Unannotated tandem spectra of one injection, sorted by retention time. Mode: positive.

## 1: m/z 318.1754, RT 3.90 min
strong (>30%): 122.033 151.115 197.155 318.175
medium (5-30%): 81.078 107.088 109.107 123.122 133.106 152.120 192.108 198.164 199.091 271.061 289.164 306.999
weak (<5%): 99.086 105.076 113.065 115.043 122.009 124.028 127.117 129.094 134.101 141.097 149.063 174.031 223.176 230.993 252.045 286.211 298.237 301.157 307.973 316.189

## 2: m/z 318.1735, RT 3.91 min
strong (>30%): 109.107 122.031 151.116 197.158 318.173
medium (5-30%): 76.029 81.074 93.076 99.054 122.007 123.121 133.106 150.019 152.117 153.079 156.118 162.075 187.116 191.031 198.153 210.911 224.075 230.105 252.992 255.714 257.086 259.226 266.969 279.924 280.077
weak (<5%): 95.058 139.054 151.092 197.132 276.241 294.104

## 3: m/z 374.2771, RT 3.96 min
strong (>30%): 355.264
medium (5-30%): 145.103 159.122 213.164 245.155 356.268 374.275
weak (<5%): 107.093 121.105 127.080 133.104 147.120 165.937 171.121 173.138 185.137 201.164 207.138 211.149 214.175 215.181 229.924 241.161 241.194 247.155 247.173 247.931 255.215 259.170 261.189 267.211 319.243 337.260 338.996 347.992 357.276

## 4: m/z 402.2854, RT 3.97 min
strong (>30%): 402.284
medium (5-30%): 81.074 85.034 107.088 133.110 137.138 144.104 161.138 163.152 199.177 229.197 377.998
weak (<5%): 84.088 137.006 147.121 149.135 151.982 155.130 172.010 185.950 190.974 213.069 228.053 239.187 248.905 271.974 282.974 291.171 332.185 347.001 350.301 359.001 375.965 392.193 397.483 400.290

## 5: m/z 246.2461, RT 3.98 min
strong (>30%): 246.247
medium (5-30%): 115.870 191.019 228.232 229.240
weak (<5%): 124.085 135.007 136.015 165.115 167.151 177.059 190.924 190.954 192.028 198.190 222.041 226.184 227.193 237.030 240.047 244.134

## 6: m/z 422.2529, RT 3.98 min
strong (>30%): 422.255
medium (5-30%): 83.008 85.032 86.107 117.076 119.091 145.072 145.106 148.008 159.087 165.900 178.023 189.006 201.132 208.079 238.022 254.214 260.047 285.953 290.023 349.678 354.128 359.230 363.160 368.929 376.786 380.104 385.321 389.264 391.136 400.162 400.487 401.823 404.168 405.259 407.139

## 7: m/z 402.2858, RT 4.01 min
strong (>30%): 402.285
medium (5-30%): 95.092 181.161 351.225 377.001
weak (<5%): 85.105 97.105 105.053 115.966 121.110 130.167 133.975 137.134 195.123 199.169 225.131 232.119 279.081 285.961 302.077 325.201 325.991 334.827 339.226 341.932 352.121 356.993 357.900 367.001 369.249 378.001 378.259 378.306 383.292 391.011

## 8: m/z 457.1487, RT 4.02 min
strong (>30%): 182.043 208.093 224.088
medium (5-30%): 133.069 165.041 181.035 183.044 209.094 225.090 234.070 356.270 357.273
weak (<5%): 131.089 133.114 135.073 159.046 164.033 184.039 192.031 208.019 210.088 224.035 225.040 235.053 247.172 288.156 296.205 303.117 305.139 383.293 398.223 421.098 423.113 455.145 455.226 457.148

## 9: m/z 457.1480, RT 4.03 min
strong (>30%): 182.040 208.092 224.088
medium (5-30%): 133.068 159.052 165.038 166.048 179.078 181.032 191.018 208.019 208.051 209.098 210.091 225.088 234.072 235.078 355.268 457.155
weak (<5%): 79.062 97.012 131.001 173.136 181.975 183.043 210.002 223.970 229.171 250.067 268.048 336.086 356.270 374.277 401.310 431.782 455.217

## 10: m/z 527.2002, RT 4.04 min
strong (>30%): 393.208 411.223 429.235 527.196
medium (5-30%): 91.060 136.927 156.020 171.126 175.091 186.064 205.127 212.104 215.023 249.081 250.170 271.041 290.235 331.082 375.168 389.906 394.210 401.074 412.225 430.234 431.242 447.244 459.766 460.179 464.196 465.243 480.328 503.292 509.199 510.248 512.331 524.338

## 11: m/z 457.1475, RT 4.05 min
strong (>30%): 182.041 208.093 224.088
medium (5-30%): 121.105 133.070 165.039 181.034 183.041 184.036 192.026 208.019 209.102 210.090 211.096 225.094 234.074 369.198 401.302 419.303 457.153
weak (<5%): 85.072 106.084 147.124 162.144 175.121 181.837 191.021 229.148 236.063 289.078 335.218 357.271 379.165 401.270 413.294 454.310

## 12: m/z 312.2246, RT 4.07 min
strong (>30%): 85.036 253.144
medium (5-30%): 81.074 82.082 83.058 100.061 109.099 119.090 152.116 153.130 154.070 167.010 169.121 170.128 194.123 197.051 222.968 241.021 246.223 250.953 251.122 254.150 255.146 256.152 264.130 267.767 275.204 277.222 280.046 289.929 295.141 302.166 304.947 306.171 308.935 310.169

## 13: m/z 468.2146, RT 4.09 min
strong (>30%): 468.213
medium (5-30%): 135.120 137.102 143.104 147.125 196.060 199.087 211.126 213.115 213.157 214.914 224.126 237.098 238.099 266.093 299.074 306.920 337.666 347.282 348.173 371.261 379.305 393.744 395.206 397.103 397.310 406.179 408.192 409.213 415.318 429.324 430.308 449.335 456.497 466.199 466.318

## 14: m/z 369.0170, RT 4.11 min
strong (>30%): 129.058 134.074 152.025 181.083 183.957 194.132 208.094 209.091 247.934 254.214 254.926 266.929 271.089 282.115 290.303 292.923 297.691 301.886 323.713 327.088 339.122 339.202 345.145 347.213 348.995 352.659 358.000 359.249 360.709

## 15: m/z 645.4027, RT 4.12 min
strong (>30%): 645.399
medium (5-30%): 79.029 124.082 144.097 145.103 174.092 191.067 204.095 230.158 236.933 263.110 336.999 347.014 360.149 377.020 417.107 444.217 454.098 474.119 516.534 531.162 542.264 553.168 567.999 580.927 582.330 596.807 607.124 626.222 627.210 642.387
weak (<5%): 227.116 258.063 267.174 288.058 614.570

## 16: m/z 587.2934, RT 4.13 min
strong (>30%): 343.167 344.174 464.224 587.298
medium (5-30%): 85.040 146.986 187.151 238.082 239.119 241.133 285.124 297.117 331.168 332.234 333.181 346.198 347.204 348.205 358.986 390.192 392.193 404.198 405.211 411.224 427.211 455.977 462.202 463.210 465.229 466.220 467.257 501.809 543.191 558.020 584.275 585.280

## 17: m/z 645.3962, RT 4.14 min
strong (>30%): 645.397
medium (5-30%): 85.038 120.057 124.054 136.062 143.091 149.136 177.057 206.033 206.095 209.002 215.141 218.127 231.139 251.066 253.113 263.103 263.155 316.941 319.244 320.909 335.928 337.269 348.698 419.138 430.301 447.168 460.223 523.261 524.236 571.278 587.244 602.031 603.278 617.795 642.017

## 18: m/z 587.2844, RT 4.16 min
strong (>30%): 343.165 344.170 463.208 464.214 587.281
medium (5-30%): 140.071 147.045 211.122 212.138 225.138 245.938 299.134 300.145 313.107 331.162 343.112 345.172 346.169 348.206 360.213 393.208 404.198 405.204 420.141 427.975 437.169 462.198 465.225 466.223 509.187 527.204 545.222 555.261 558.015 585.212 585.274

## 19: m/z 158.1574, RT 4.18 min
strong (>30%): 158.158
medium (5-30%): 102.096
weak (<5%): 96.964 106.996 113.043 117.963 123.126 125.006 131.969 135.940 136.080 146.978 154.010

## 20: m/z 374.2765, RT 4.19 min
strong (>30%): 247.167 355.261 356.272
medium (5-30%): 81.076 119.094 123.130 129.064 135.122 137.088 142.022 145.105 159.122 173.138 180.009 181.102 181.128 189.992 202.160 209.134 211.149 247.937 255.984 261.189 265.037 286.122 313.211 315.169 319.242 329.001 337.256 338.994 357.261 358.008 359.977 369.060 374.273

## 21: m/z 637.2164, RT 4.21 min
strong (>30%): 637.221
medium (5-30%): 121.102 166.079 178.104 186.083 204.099 206.127 220.086 247.176 251.133 266.110 268.926 299.144 301.154 302.155 311.171 314.988 343.168 358.284 363.104 365.992 367.155 393.246 413.166 435.978 463.315 490.088 513.250 516.240 534.139 536.139 554.268 572.180 602.024 616.320 635.274

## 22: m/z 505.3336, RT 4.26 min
strong (>30%): 505.335
medium (5-30%): 181.111 258.135 308.993 421.676 433.143
weak (<5%): 127.105 137.134 146.030 181.051 208.086 222.124 223.065 242.128 248.090 256.081 257.193 273.050 300.083 342.010 365.012 395.105 398.110 399.107 419.222 435.652 445.255 457.172 471.228 481.247 485.320 489.353 498.690 502.362 502.690 503.293

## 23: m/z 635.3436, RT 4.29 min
strong (>30%): 222.117 345.182 347.200
medium (5-30%): 131.091 138.042 162.096 164.106 166.082 194.079 204.093 206.120 224.124 226.153 226.930 248.140 253.134 277.038 280.114 285.156 291.167 303.185 329.229 330.148 334.025 346.189 348.197 368.164 481.253 493.193 513.288 515.306 603.069 613.282 614.029 630.051 632.241

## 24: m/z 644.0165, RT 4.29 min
strong (>30%): 641.004 644.009
medium (5-30%): 82.070 83.056 123.994 130.077 146.068 167.077 200.040 204.980 209.081 233.166 244.211 257.044 260.965 274.936 315.165 377.024 383.191 397.328 446.688 449.197 461.543 513.358 567.403 585.834 588.745 596.983 602.030 604.019 604.166 621.137 624.032 630.179 637.288 641.997

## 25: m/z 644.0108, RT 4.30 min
strong (>30%): 644.012
medium (5-30%): 89.062 267.938 336.399 345.127 369.150 384.685 483.037 500.179 519.997 520.578 541.013 568.265 580.743 585.104 602.017 603.334 609.147 613.333 622.021 623.054 641.005 641.511
weak (<5%): 150.067 185.949 219.082 248.950 270.946 392.176 419.269 421.075 426.714 523.255 556.246 583.394 603.041

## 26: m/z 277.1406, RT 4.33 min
strong (>30%): 277.145
medium (5-30%): 121.092 151.153 159.003 161.081 171.019 178.081 189.110 205.106 216.978 232.851 235.959 237.028 238.783 243.085

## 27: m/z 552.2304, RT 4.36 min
strong (>30%): 413.237 511.204 529.214 530.215
medium (5-30%): 251.102 395.230 396.231 414.245 415.247 431.252 493.193 494.194 512.196 531.212 552.238
weak (<5%): 148.009 166.904 172.939 175.149 177.169 201.163 231.073 258.134 269.105 337.173 349.064 352.139 366.185 389.099 422.323 432.247 448.235 495.206 513.202 536.323 550.246

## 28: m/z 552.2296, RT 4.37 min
strong (>30%): 395.229 413.236 493.191 511.204 529.216 530.216
medium (5-30%): 251.098 414.241 431.247 432.250 450.260 494.192 512.211 531.229 532.216 547.230
weak (<5%): 135.124 165.108 215.188 243.099 269.106 272.997 284.100 311.847 319.158 396.215 397.238 413.181 449.254 495.193 496.187 511.137 513.196 513.383 549.926 552.221

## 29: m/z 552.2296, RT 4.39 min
strong (>30%): 395.228 413.237 493.192 511.206 529.214
medium (5-30%): 269.104 305.144 396.236 414.237 415.243 431.249 432.245 494.198 512.206 513.201 530.211 531.213
weak (<5%): 136.926 149.137 161.138 175.146 178.063 251.098 265.106 291.125 331.154 349.170 401.097 414.180 429.232 449.248 495.214 513.240 514.207 529.112 532.260

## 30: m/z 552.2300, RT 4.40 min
strong (>30%): 413.236 529.215
medium (5-30%): 395.227 414.241 431.248 493.192 511.203 512.208 530.216 531.213
weak (<5%): 154.935 163.154 172.944 175.151 189.167 190.958 251.103 331.160 349.069 349.177 367.069 396.231 397.239 403.110 430.240 432.251 450.276 494.200 495.153 513.216 514.201 529.279 547.223 549.327 550.270 552.228

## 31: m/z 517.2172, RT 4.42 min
strong (>30%): 142.944 517.222
medium (5-30%): 102.073 121.073 133.068 144.942 160.955 162.120 175.088 187.150 221.155 239.106 241.090 293.171 369.320 430.247 436.257 454.462 473.353 515.214
weak (<5%): 166.131 174.079 182.125 183.026 194.877 233.161 240.082 281.135 311.154 322.070 357.275 373.975 414.253 464.296 494.255 503.140

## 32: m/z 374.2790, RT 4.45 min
strong (>30%): 159.126 355.261 357.275
medium (5-30%): 81.077 117.056 119.089 128.068 133.107 135.120 145.105 147.123 148.132 157.111 161.136 163.152 167.086 174.152 181.119 207.133 215.181 225.114 239.180 245.146 247.145 248.171 255.218 257.187 263.163 307.133 322.111 337.073 337.257 356.259 357.241 358.283 374.280

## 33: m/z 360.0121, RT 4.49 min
strong (>30%): 358.283
medium (5-30%): 81.076 93.077 100.117 121.107 122.109 135.083 135.120 150.137 161.135 175.151 176.029 182.132 222.151 224.028 236.174 243.115 243.173 245.221 247.165 247.937 289.958 302.222 313.215 320.100 331.406 337.209 338.107 339.667 341.045 344.190 351.007 357.279 358.008 358.240 358.324

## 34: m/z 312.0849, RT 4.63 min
strong (>30%): 280.059 312.084
medium (5-30%): 85.034 149.066 178.060 190.013 198.879 204.026 205.027 221.978 222.985 236.997 244.241 263.240 264.169 281.050 293.104 293.227 295.201 303.181
weak (<5%): 105.041 124.082 159.050 173.127 191.017 195.101 233.064 238.183 238.998 252.986 267.030 269.959 271.032 283.131 287.899 300.159

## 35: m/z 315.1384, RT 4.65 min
strong (>30%): 149.065 180.105 240.057
medium (5-30%): 122.066 123.070 124.079 131.020 150.068 150.090 160.120 162.095 178.056 179.097 181.116 204.053 210.079 214.075 222.044 231.225 234.268 241.056 242.075 258.071 259.063 264.164 301.157 302.161 303.172 313.214 315.137
weak (<5%): 94.075 150.126 193.034 204.033 236.978 244.122

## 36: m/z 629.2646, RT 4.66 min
strong (>30%): 345.116 347.126 400.129 627.246 629.263
medium (5-30%): 162.004 180.106 204.039 222.049 224.083 228.119 240.056 254.071 258.073 299.136 303.175 329.126 333.117 339.109 357.116 359.130 363.127 365.127 377.143 383.131 399.121 401.132 403.123 450.172 500.755 504.189 506.196 507.187 508.216 524.211 584.748

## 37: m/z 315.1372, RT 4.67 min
strong (>30%): 180.105 301.155
medium (5-30%): 120.087 124.083 138.096 149.063 166.091 178.057 181.108 182.106 196.074 204.037 222.044 224.063 228.059 240.057 258.067 302.163 303.164 304.173 305.181
weak (<5%): 121.095 131.019 134.105 138.032 160.047 180.036 202.134 203.134 205.112 209.018 214.079 241.054 259.182 291.170 301.088

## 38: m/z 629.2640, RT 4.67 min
strong (>30%): 345.112 347.130 365.138 629.266
medium (5-30%): 198.139 218.046 222.045 224.067 236.071 240.056 242.073 254.082 258.066 301.155 303.166 304.178 325.123 327.108 329.112 343.122 357.114 359.125 363.126 377.139 381.117 383.121 399.126 400.125 450.180 504.176 506.199 524.198 560.151 585.282 606.525 627.255

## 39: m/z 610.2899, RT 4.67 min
strong (>30%): 180.106 202.087 301.159 303.172 311.136 313.153 323.140 325.154
medium (5-30%): 146.063 188.071 190.091 203.088 227.154 279.145 281.164 304.180 312.142 322.176 326.161 343.165 344.176 345.110 346.122 347.127 357.303 363.132 365.143 366.160 367.156 399.129 450.177 468.245 488.220 490.228 506.199 591.320

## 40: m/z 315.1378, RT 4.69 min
strong (>30%): 180.104 222.045 303.169
medium (5-30%): 120.085 121.092 123.116 124.083 138.101 149.064 152.039 162.036 166.089 169.057 173.088 178.053 181.110 182.111 192.078 196.070 204.036 223.049 224.066 229.063 232.123 239.112 240.055 242.071 247.153 255.162 258.070 261.194 263.117 301.128 301.156 304.174 315.139

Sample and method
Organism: Homo sapiens
MS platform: impact
Sample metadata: extract: ethanol-water (9:1); clinical group: healthy; method: C18 reverse phase, ESI positive, Maxis Impact HD; material: feces; time: day 24
Dataset: Malawi Legume Study
Keywords: Stool, metabolomics
